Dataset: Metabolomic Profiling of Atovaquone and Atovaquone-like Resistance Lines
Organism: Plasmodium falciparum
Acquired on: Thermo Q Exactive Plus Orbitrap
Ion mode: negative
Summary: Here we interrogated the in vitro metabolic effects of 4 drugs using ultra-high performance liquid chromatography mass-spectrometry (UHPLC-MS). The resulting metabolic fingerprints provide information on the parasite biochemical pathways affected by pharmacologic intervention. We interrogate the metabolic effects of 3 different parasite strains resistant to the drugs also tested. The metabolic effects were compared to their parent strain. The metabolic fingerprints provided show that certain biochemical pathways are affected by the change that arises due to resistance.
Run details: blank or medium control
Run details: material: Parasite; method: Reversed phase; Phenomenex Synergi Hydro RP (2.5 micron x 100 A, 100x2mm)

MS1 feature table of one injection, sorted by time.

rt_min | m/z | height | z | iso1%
16.63 | 502.391 | 7.8e4 | - | -
16.64 | 544.433 | 2.9e5 | - | -
16.64 | 318.229 | 7.0e4 | 1 | 17
16.65 | 303.192 | 2.0e5 | - | -
16.68 | 285.182 | 7.7e4 | 1 | 18
16.69 | 515.406 | 1.5e5 | 1 | 30
16.69 | 573.429 | 1.1e5 | 1 | 28
16.69 | 640.564 | 6.8e4 | - | -
16.70 | 387.287 | 2.0e5 | 1 | 19
16.72 | 388.271 | 4.2e5 | 1 | 22
16.72 | 264.137 | 2.6e5 | 1 | 12
16.73 | 342.229 | 1.0e5 | 1 | 21
16.73 | 332.208 | 9.4e4 | 1 | 19
16.73 | 374.255 | 6.6e4 | 1 | 24
16.74 | 252.197 | 1.5e5 | 1 | 20
16.76 | 443.349 | 1.6e5 | - | -
16.76 | 250.181 | 1.3e5 | 1 | 17
16.77 | 352.247 | 2.9e5 | 1 | 20
16.77 | 457.329 | 1.8e5 | 1 | 26
16.77 | 487.303 | 6.4e4 | 1 | 25
16.77 | 366.232 | 5.8e4 | - | -
16.78 | 513.391 | 1.8e5 | - | -
16.82 | 390.248 | 1.8e5 | 1 | 18
16.82 | 389.252 | 8.4e4 | 1 | 15
16.83 | 332.262 | 4.1e5 | 1 | 17
16.83 | 376.269 | 2.4e5 | 1 | 15
16.83 | 397.307 | 1.8e5 | 1 | 24
16.83 | 375.272 | 1.1e5 | 1 | 17
16.83 | 331.265 | 9.6e4 | - | -
16.83 | 334.185 | 7.8e4 | - | -
16.87 | 483.417 | 1.6e5 | 1 | 27
16.87 | 513.427 | 7.9e4 | 1 | 30
16.89 | 258.171 | 2.0e5 | 1 | 14
16.89 | 330.265 | 9.5e4 | - | -
16.89 | 300.219 | 9.3e4 | 1 | 18
16.89 | 284.259 | 8.2e4 | 1 | 18
16.90 | 372.276 | 7.2e4 | 1 | 24
16.91 | 270.135 | 8.4e4 | 1 | 12
16.94 | 271.239 | 1.3e5 | - | -
16.94 | 331.261 | 8.8e4 | - | -
17.00 | 317.157 | 4.1e5 | 1 | 8
17.00 | 371.255 | 2.4e5 | 1 | 22
17.00 | 425.302 | 2.2e5 | 1 | 24
17.00 | 429.278 | 1.6e5 | 1 | 28
17.00 | 376.136 | 1.6e5 | 1 | 16
17.00 | 420.287 | 1.5e5 | 1 | 26
17.00 | 370.119 | 1.3e5 | 1 | 17
17.00 | 440.313 | 7.9e4 | 1 | 21
17.00 | 457.292 | 7.8e4 | 1 | 27
17.00 | 511.339 | 7.2e4 | 1 | 30
17.00 | 415.262 | 6.9e4 | - | -
17.00 | 484.376 | 6.7e4 | 1 | 27
17.00 | 469.292 | 5.9e4 | 1 | 22
17.01 | 447.248 | 3.3e5 | 1 | 24
17.01 | 566.418 | 1.6e5 | 1 | 34
17.01 | 372.239 | 1.5e5 | 1 | 23
17.01 | 280.117 | 8.0e4 | - | -
17.01 | 471.308 | 6.7e4 | - | -
17.01 | 456.308 | 6.7e4 | 1 | 31
17.01 | 470.324 | 6.4e4 | - | -
17.04 | 319.157 | 1.1e5 | 1 | 14
17.04 | 496.303 | 1.1e5 | 1 | 27
17.04 | 341.161 | 8.6e4 | 1 | 19
17.04 | 568.433 | 6.9e4 | 1 | 33
17.05 | 512.370 | 1.1e5 | 1 | 28
17.06 | 377.276 | 1.1e5 | - | -
17.06 | 443.313 | 7.8e4 | 1 | 26
17.06 | 454.329 | 7.0e4 | 1 | 27
17.07 | 376.282 | 7.9e4 | - | -
17.09 | 385.307 | 3.6e5 | 1 | 25
17.09 | 402.297 | 1.2e5 | 1 | 19
17.10 | 375.278 | 3.5e5 | - | -
17.10 | 260.150 | 2.6e5 | 1 | 13
17.10 | 339.145 | 2.2e5 | 1 | 18
17.10 | 252.161 | 2.1e5 | 1 | 15
17.10 | 439.282 | 1.8e5 | 1 | 26
17.10 | 427.354 | 1.3e5 | - | -
17.10 | 401.329 | 6.8e4 | - | -
17.10 | 257.187 | 6.2e4 | - | -
17.11 | 255.171 | 1.7e5 | 1 | 15
17.11 | 301.213 | 1.3e5 | 1 | 19
17.11 | 337.250 | 1.1e5 | 1 | 21
17.12 | 275.186 | 1.1e5 | - | -
17.13 | 510.428 | 1.3e5 | 1 | 29
17.13 | 459.306 | 8.3e4 | 1 | 25
17.13 | 506.360 | 6.7e4 | 1 | 34
17.13 | 429.333 | 5.8e4 | - | -
17.14 | 419.339 | 3.8e5 | 1 | 27
17.14 | 369.276 | 2.9e5 | 1 | 22
17.14 | 251.051 | 8.9e4 | - | -
17.14 | 269.187 | 8.0e4 | - | -
17.15 | 563.454 | 1.8e5 | 1 | 36
17.15 | 311.150 | 9.3e4 | 1 | 17
17.15 | 305.023 | 8.7e4 | - | -
17.15 | 313.213 | 8.6e4 | - | -
17.16 | 343.260 | 2.4e5 | 1 | 17
17.16 | 368.292 | 1.8e5 | 1 | 23
17.16 | 406.308 | 1.4e5 | 1 | 27
17.16 | 435.284 | 9.4e4 | 1 | 23
17.16 | 415.299 | 7.8e4 | - | -
17.16 | 387.323 | 6.6e4 | 1 | 26
17.17 | 300.273 | 7.3e4 | - | -
17.17 | 411.287 | 6.3e4 | 1 | 22
17.19 | 302.197 | 2.5e5 | 1 | 17
17.19 | 488.163 | 1.4e5 | 1 | 24
17.19 | 615.336 | 1.1e5 | 1 | 28
17.19 | 485.200 | 1.1e5 | 1 | 33
17.19 | 464.313 | 7.1e4 | 1 | 28
17.20 | 261.134 | 1.4e5 | 1 | 16
17.20 | 629.315 | 1.2e5 | 1 | 33
17.20 | 477.147 | 7.9e4 | - | -
17.21 | 439.032 | 8.9e4 | - | -
17.21 | 433.015 | 5.8e4 | - | -
17.22 | 299.270 | 3.8e5 | - | -
17.22 | 555.053 | 1.9e5 | 1 | 24
17.22 | 379.297 | 1.9e5 | 1 | 23
17.22 | 573.042 | 1.8e5 | 1 | 20
17.22 | 260.187 | 1.6e5 | - | -
17.22 | 289.213 | 1.4e5 | 1 | 17
17.22 | 338.022 | 1.1e5 | - | -
17.22 | 360.164 | 8.0e4 | - | -
17.22 | 427.318 | 7.9e4 | 1 | 31
17.22 | 558.205 | 7.1e4 | 1 | 28
17.22 | 283.174 | 6.9e4 | - | -
17.22 | 343.014 | 6.3e4 | - | -
17.23 | 356.208 | 2.1e5 | 1 | 24
17.23 | 302.234 | 1.4e5 | 1 | 16
17.23 | 576.288 | 8.5e4 | 1 | 36
17.23 | 374.291 | 7.0e4 | 1 | 23
17.24 | 328.249 | 7.8e4 | - | -
17.24 | 480.417 | 7.6e4 | 1 | 30
17.25 | 429.370 | 1.6e5 | 1 | 26
17.25 | 259.119 | 8.1e4 | - | -
17.26 | 332.261 | 3.9e5 | 1 | 17
17.26 | 428.313 | 3.4e5 | 1 | 26
17.26 | 352.247 | 2.1e5 | 1 | 19
17.26 | 266.213 | 1.7e5 | 1 | 16
17.26 | 485.432 | 1.0e5 | 1 | 30
17.26 | 331.265 | 8.9e4 | - | -
17.27 | 376.268 | 1.3e5 | - | -
17.27 | 411.323 | 9.9e4 | 1 | 28
17.27 | 375.272 | 7.0e4 | - | -
17.28 | 338.270 | 1.2e5 | 1 | 22
17.29 | 270.208 | 2.3e5 | 1 | 17
17.29 | 275.205 | 2.0e5 | - | -
17.29 | 355.260 | 1.3e5 | 1 | 22
17.29 | 284.259 | 1.1e5 | 1 | 20
17.29 | 256.119 | 7.3e4 | - | -
17.29 | 453.443 | 6.7e4 | 1 | 28
17.30 | 277.192 | 9.5e4 | 1 | 20
17.30 | 310.239 | 9.1e4 | - | -
17.30 | 299.198 | 8.4e4 | - | -
17.31 | 284.187 | 4.3e5 | 1 | 17
17.32 | 502.179 | 1.9e5 | 1 | 25
17.32 | 519.378 | 6.0e4 | - | -
17.33 | 390.151 | 2.5e5 | - | -
17.33 | 524.160 | 2.1e5 | 1 | 25
17.33 | 523.339 | 1.7e5 | 1 | 35
17.33 | 526.422 | 1.6e5 | 1 | 34
17.33 | 282.244 | 1.5e5 | 1 | 20
17.33 | 580.433 | 1.1e5 | 1 | 36
17.33 | 504.345 | 1.1e5 | 1 | 32
17.33 | 427.281 | 7.4e4 | - | -
17.33 | 470.332 | 5.8e4 | - | -
17.33 | 439.282 | 3.9e5 | 1 | 25
17.33 | 402.250 | 1.3e5 | - | -
17.33 | 278.116 | 1.3e5 | - | -
17.33 | 289.166 | 1.2e5 | - | -
17.33 | 524.370 | 1.1e5 | 1 | 39
17.33 | 511.339 | 1.1e5 | 1 | 36
17.33 | 595.444 | 9.4e4 | 1 | 44
17.33 | 462.297 | 9.3e4 | - | -
17.33 | 316.176 | 9.1e4 | - | -
17.33 | 302.161 | 7.8e4 | - | -
17.33 | 511.375 | 7.7e4 | - | -
17.34 | 624.533 | 1.3e5 | 1 | 35
17.34 | 346.185 | 9.5e4 | - | -
17.34 | 467.276 | 8.4e4 | 1 | 36
17.34 | 457.292 | 6.6e4 | - | -
17.34 | 510.355 | 6.0e4 | 1 | 41
17.35 | 384.134 | 2.4e5 | 1 | 17
17.35 | 262.121 | 1.9e5 | 1 | 13
17.35 | 466.329 | 1.9e5 | 1 | 26
17.35 | 509.323 | 1.6e5 | 1 | 26
17.35 | 467.312 | 1.6e5 | 1 | 22
17.35 | 551.265 | 1.4e5 | 1 | 35
17.35 | 495.308 | 1.4e5 | 1 | 24
17.35 | 973.548 | 1.3e5 | - | -
17.35 | 522.271 | 1.3e5 | 1 | 38
17.35 | 324.122 | 1.3e5 | - | -
17.35 | 461.263 | 1.3e5 | 1 | 23
17.35 | 522.391 | 1.1e5 | - | -
17.35 | 400.234 | 9.7e4 | - | -
17.35 | 524.286 | 9.5e4 | 1 | 51
17.35 | 413.273 | 9.1e4 | - | -
17.35 | 512.407 | 8.4e4 | - | -
17.35 | 584.465 | 8.0e4 | 1 | 43
17.35 | 389.230 | 7.8e4 | - | -
17.35 | 451.282 | 5.9e4 | - | -
17.36 | 413.266 | 2.5e5 | - | -
17.36 | 311.123 | 2.1e5 | 1 | 13
17.36 | 284.103 | 2.0e5 | - | -
17.36 | 287.166 | 1.7e5 | - | -
17.36 | 289.162 | 1.3e5 | - | -
17.36 | 967.531 | 1.1e5 | 1 | 51
17.36 | 372.239 | 1.1e5 | - | -
17.36 | 485.323 | 1.1e5 | - | -
17.36 | 366.140 | 9.4e4 | - | -
17.36 | 702.419 | 7.2e4 | 1 | 50
17.38 | 525.354 | 3.1e5 | 1 | 28
17.38 | 442.282 | 1.5e5 | 1 | 19
17.38 | 291.162 | 7.1e4 | - | -
17.38 | 974.551 | 6.8e4 | 1 | 39
17.38 | 346.094 | 6.8e4 | - | -
17.39 | 480.308 | 2.4e5 | 1 | 28
17.39 | 464.263 | 1.7e5 | 1 | 29
17.39 | 292.154 | 1.7e5 | - | -
17.39 | 452.314 | 1.3e5 | - | -
17.39 | 502.290 | 1.0e5 | 1 | 30
17.39 | 510.391 | 8.0e4 | 1 | 40
17.39 | 429.278 | 7.5e4 | - | -
17.39 | 425.302 | 5.9e4 | - | -
17.40 | 557.282 | 1.7e5 | 1 | 31
17.40 | 450.298 | 1.4e5 | 1 | 27
17.40 | 399.250 | 1.2e5 | - | -
17.40 | 436.220 | 1.0e5 | - | -
17.40 | 482.324 | 8.3e4 | - | -
17.41 | 457.328 | 3.8e5 | 1 | 27
17.41 | 522.355 | 2.4e5 | 1 | 29
17.41 | 494.324 | 1.9e5 | 1 | 29
17.41 | 483.307 | 1.6e5 | 1 | 28
17.41 | 408.237 | 1.5e5 | - | -
17.41 | 540.365 | 1.4e5 | 1 | 31
17.41 | 470.324 | 1.2e5 | - | -
17.41 | 332.176 | 1.1e5 | - | -
17.41 | 356.281 | 8.1e4 | - | -
17.41 | 352.174 | 6.6e4 | - | -
17.41 | 543.401 | 6.4e4 | - | -
17.41 | 323.136 | 6.4e4 | - | -
17.42 | 256.155 | 2.1e5 | 1 | 13
17.42 | 330.177 | 1.6e5 | - | -
17.42 | 441.298 | 1.4e5 | 1 | 26
17.42 | 510.428 | 9.5e4 | 1 | 32
17.42 | 429.298 | 5.9e4 | - | -
17.43 | 434.303 | 1.7e5 | 1 | 29
17.43 | 336.179 | 1.5e5 | 1 | 19
17.44 | 437.303 | 2.4e5 | 1 | 25
17.48 | 296.260 | 1.0e5 | 1 | 20
17.49 | 300.219 | 7.8e4 | - | -
17.50 | 262.181 | 6.3e4 | - | -
17.50 | 259.119 | 6.3e4 | - | -
17.51 | 442.206 | 1.5e5 | 1 | 27
17.52 | 275.075 | 1.7e5 | 1 | 14
17.52 | 339.302 | 1.7e5 | 1 | 21
17.52 | 465.297 | 1.6e5 | 1 | 29
17.52 | 375.279 | 7.8e4 | 1 | 21
17.52 | 337.286 | 6.4e4 | - | -
17.53 | 499.303 | 4.1e5 | 1 | 29
17.53 | 497.324 | 1.3e5 | 1 | 29
17.54 | 481.329 | 1.5e5 | 1 | 27
17.54 | 284.151 | 6.4e4 | - | -
17.56 | 272.151 | 3.4e5 | 1 | 16
17.56 | 468.345 | 3.3e5 | 1 | 26
17.56 | 281.224 | 1.2e5 | 1 | 18
17.56 | 311.195 | 9.9e4 | - | -
17.56 | 308.128 | 7.2e4 | - | -
17.56 | 264.161 | 6.9e4 | - | -
17.57 | 298.166 | 2.3e5 | 1 | 15
17.57 | 300.182 | 1.5e5 | 1 | 16
17.57 | 443.313 | 8.8e4 | - | -
17.57 | 388.319 | 7.8e4 | - | -
17.57 | 335.217 | 7.3e4 | - | -
17.58 | 351.266 | 1.2e5 | - | -
17.58 | 357.312 | 1.1e5 | 1 | 23
17.58 | 277.169 | 7.4e4 | - | -
17.59 | 284.223 | 2.4e5 | 1 | 18
17.59 | 385.308 | 2.2e5 | 1 | 23
17.59 | 287.198 | 1.2e5 | 1 | 13
17.59 | 345.240 | 6.5e4 | - | -
17.60 | 481.292 | 1.6e5 | 1 | 27
17.60 | 383.292 | 7.1e4 | - | -
17.61 | 359.255 | 3.7e5 | 1 | 20
17.61 | 398.032 | 2.5e5 | 1 | 10
17.61 | 369.276 | 7.8e4 | - | -
17.61 | 291.172 | 6.8e4 | - | -
17.62 | 314.198 | 2.5e5 | 1 | 19
17.62 | 328.213 | 2.0e5 | 1 | 17
17.62 | 370.260 | 1.0e5 | 1 | 25
17.63 | 318.184 | 2.5e5 | 1 | 21
17.64 | 442.318 | 1.9e5 | 1 | 26
17.64 | 410.292 | 8.2e4 | - | -
17.64 | 495.344 | 7.9e4 | 1 | 28
17.65 | 307.164 | 8.8e4 | - | -
17.66 | 282.244 | 1.8e5 | 1 | 20
17.66 | 496.328 | 8.3e4 | - | -
17.66 | 411.323 | 6.8e4 | - | -
17.67 | 284.187 | 2.9e5 | - | -
17.67 | 510.391 | 2.2e5 | 1 | 31
17.67 | 292.192 | 2.1e5 | 1 | 17
17.67 | 292.177 | 2.0e5 | 1 | 14
17.67 | 443.349 | 1.0e5 | 1 | 26
17.67 | 319.216 | 9.6e4 | - | -
17.67 | 429.334 | 6.4e4 | - | -
17.67 | 497.360 | 6.4e4 | - | -
17.67 | 387.287 | 6.1e4 | - | -
17.67 | 319.138 | 5.9e4 | - | -
17.67 | 265.127 | 5.8e4 | - | -
17.68 | 283.239 | 1.7e5 | 1 | 19
17.68 | 371.292 | 9.2e4 | - | -
17.68 | 498.344 | 6.0e4 | - | -
17.69 | 583.469 | 3.6e5 | 1 | 34
17.69 | 329.245 | 1.5e5 | 1 | 20
17.70 | 321.153 | 1.2e5 | - | -
17.71 | 364.268 | 1.2e5 | - | -
17.71 | 585.504 | 8.7e4 | - | -
17.71 | 642.580 | 8.3e4 | 1 | 39
17.71 | 531.438 | 8.1e4 | 1 | 32
17.71 | 404.286 | 7.4e4 | - | -
17.71 | 396.243 | 6.5e4 | - | -
17.71 | 499.375 | 6.0e4 | - | -
17.72 | 382.258 | 2.9e5 | 1 | 19
17.72 | 542.454 | 1.8e5 | 1 | 35
17.72 | 601.516 | 1.6e5 | 1 | 40
17.72 | 459.381 | 1.6e5 | 1 | 27
17.72 | 510.427 | 9.0e4 | 1 | 44
17.72 | 271.155 | 7.8e4 | - | -
17.72 | 545.417 | 6.9e4 | - | -
17.72 | 254.249 | 6.5e4 | - | -
17.72 | 558.448 | 5.7e4 | - | -
17.73 | 362.272 | 1.6e5 | - | -
17.73 | 530.454 | 1.4e5 | 1 | 33
17.73 | 640.564 | 8.1e4 | 1 | 44
17.73 | 429.370 | 7.9e4 | - | -
17.73 | 544.433 | 6.6e4 | - | -
17.73 | 523.411 | 5.8e4 | - | -
17.74 | 527.406 | 3.6e5 | 1 | 31
17.74 | 584.501 | 2.7e5 | - | -
17.74 | 460.365 | 1.9e5 | 1 | 27
17.74 | 599.464 | 1.2e5 | - | -
17.74 | 254.176 | 1.1e5 | - | -
17.74 | 453.370 | 1.1e5 | 1 | 31
17.74 | 328.286 | 1.0e5 | - | -
17.74 | 515.443 | 9.9e4 | - | -
17.74 | 582.448 | 8.2e4 | - | -
17.74 | 387.323 | 8.0e4 | - | -
17.74 | 406.285 | 7.1e4 | - | -
17.74 | 458.276 | 7.0e4 | - | -
17.74 | 415.318 | 7.0e4 | - | -
17.74 | 317.245 | 6.8e4 | - | -
17.74 | 377.294 | 5.9e4 | - | -
17.74 | 567.438 | 5.8e4 | - | -
17.75 | 568.506 | 2.3e5 | 1 | 33
17.75 | 567.474 | 2.3e5 | 1 | 29
17.75 | 326.234 | 2.0e5 | 1 | 18
17.75 | 585.521 | 1.9e5 | 1 | 38
17.75 | 543.401 | 1.9e5 | 1 | 37
17.75 | 541.349 | 1.8e5 | 1 | 26
17.75 | 357.240 | 1.4e5 | 1 | 19
17.75 | 607.503 | 1.4e5 | 1 | 35
17.75 | 526.459 | 1.1e5 | 1 | 39
17.75 | 598.480 | 8.4e4 | 1 | 42
17.75 | 555.438 | 7.8e4 | - | -
17.75 | 404.300 | 7.7e4 | - | -
17.75 | 255.066 | 7.1e4 | - | -
17.75 | 509.432 | 6.7e4 | - | -
17.75 | 517.422 | 6.5e4 | - | -
17.75 | 541.422 | 6.1e4 | - | -
17.76 | 511.412 | 4.2e5 | 1 | 32
17.76 | 348.164 | 4.0e5 | - | -
17.76 | 514.459 | 3.6e5 | 1 | 30
17.76 | 626.584 | 2.2e5 | 1 | 37
17.76 | 338.270 | 1.5e5 | 1 | 24
17.76 | 376.307 | 1.3e5 | 1 | 26
17.76 | 444.370 | 1.2e5 | - | -
17.76 | 352.247 | 1.2e5 | - | -
17.76 | 499.412 | 9.8e4 | - | -
17.76 | 458.313 | 9.7e4 | - | -
17.76 | 388.291 | 8.2e4 | - | -
17.76 | 330.265 | 8.1e4 | - | -
17.76 | 350.268 | 8.0e4 | - | -
17.76 | 409.271 | 6.0e4 | - | -
17.77 | 380.248 | 3.4e5 | 1 | 17
17.77 | 526.422 | 7.4e4 | - | -
17.77 | 370.224 | 7.2e4 | - | -
17.77 | 472.339 | 6.3e4 | - | -
17.77 | 596.464 | 5.8e4 | - | -
17.78 | 485.287 | 2.5e5 | 1 | 25
17.78 | 524.407 | 2.3e5 | 1 | 34
17.78 | 347.168 | 1.9e5 | - | -
17.78 | 549.388 | 1.5e5 | 1 | 31
17.78 | 541.386 | 1.3e5 | 1 | 30
17.78 | 344.281 | 1.2e5 | - | -
17.78 | 314.270 | 1.1e5 | - | -
17.78 | 624.569 | 6.7e4 | - | -
17.78 | 466.351 | 6.5e4 | - | -
17.78 | 494.433 | 6.5e4 | - | -
17.79 | 508.412 | 2.8e5 | 1 | 32
17.79 | 492.417 | 2.1e5 | 1 | 30
17.79 | 499.448 | 1.7e5 | 1 | 31
17.79 | 549.425 | 1.1e5 | 1 | 30
